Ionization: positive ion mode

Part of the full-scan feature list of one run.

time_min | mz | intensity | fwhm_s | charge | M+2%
14.79 | 138.980 | 2.7e1 | 7 | - | -
14.81 | 143.963 | 4.7e1 | 9 | - | -
14.84 | 282.283 | 6.3e1 | 6 | - | -
14.86 | 685.276 | 2.6e1 | 8 | - | -
14.98 | 182.960 | 3.1e1 | 27 | - | -
15.00 | 245.878 | 3.1e1 | 9 | - | -
15.03 | 658.504 | 3.7e1 | 17 | - | -
15.05 | 621.269 | 4.5e2 | 5 | 1 | -
15.05 | 620.261 | 1.3e2 | 5 | - | -
15.07 | 243.886 | 6.2e1 | 22 | - | -
15.10 | 182.963 | 4.2e1 | 15 | - | -
15.13 | 223.987 | 2.2e1 | 8 | - | -
15.15 | 243.883 | 6.6e1 | 7 | - | -
15.20 | 113.965 | 3.3e1 | 29 | - | -
15.20 | 526.430 | 2.5e1 | 20 | - | -
15.22 | 243.885 | 6.9e1 | 8 | - | -
15.22 | 100.011 | 5.6e1 | 39 | - | -
15.22 | 184.985 | 3.8e1 | 26 | - | -
15.22 | 101.966 | 2.7e1 | 34 | - | -
15.22 | 139.986 | 2.4e1 | 23 | - | -
15.24 | 117.960 | 5.0e1 | 31 | - | -
15.25 | 115.964 | 1.1e2 | 37 | - | -
15.25 | 138.980 | 6.5e1 | 31 | - | -
15.25 | 145.955 | 3.2e1 | 45 | - | -
15.25 | 141.959 | 3.0e1 | 30 | - | -
15.27 | 133.976 | 4.1e1 | 29 | - | -
15.27 | 101.507 | 3.8e1 | 36 | - | -
15.29 | 371.100 | 1.6e2 | 5 | - | -
15.29 | 554.176 | 1.5e2 | 5 | 1 | -
15.29 | 621.271 | 9.0e1 | 9 | - | -
15.29 | 568.189 | 8.4e1 | 5 | - | -
15.29 | 372.100 | 7.0e1 | 5 | - | -
15.29 | 537.150 | 5.2e1 | 8 | 1 | -
15.29 | 373.098 | 4.4e1 | 4 | - | -
15.29 | 570.190 | 4.2e1 | 6 | - | -
15.30 | 519.136 | 5.6e1 | 5 | 1 | -
15.32 | 658.515 | 3.3e1 | 7 | - | -
15.34 | 101.009 | 3.3e1 | 47 | - | -
15.37 | 570.453 | 3.1e1 | 10 | - | -
15.39 | 282.275 | 2.3e1 | 10 | - | -
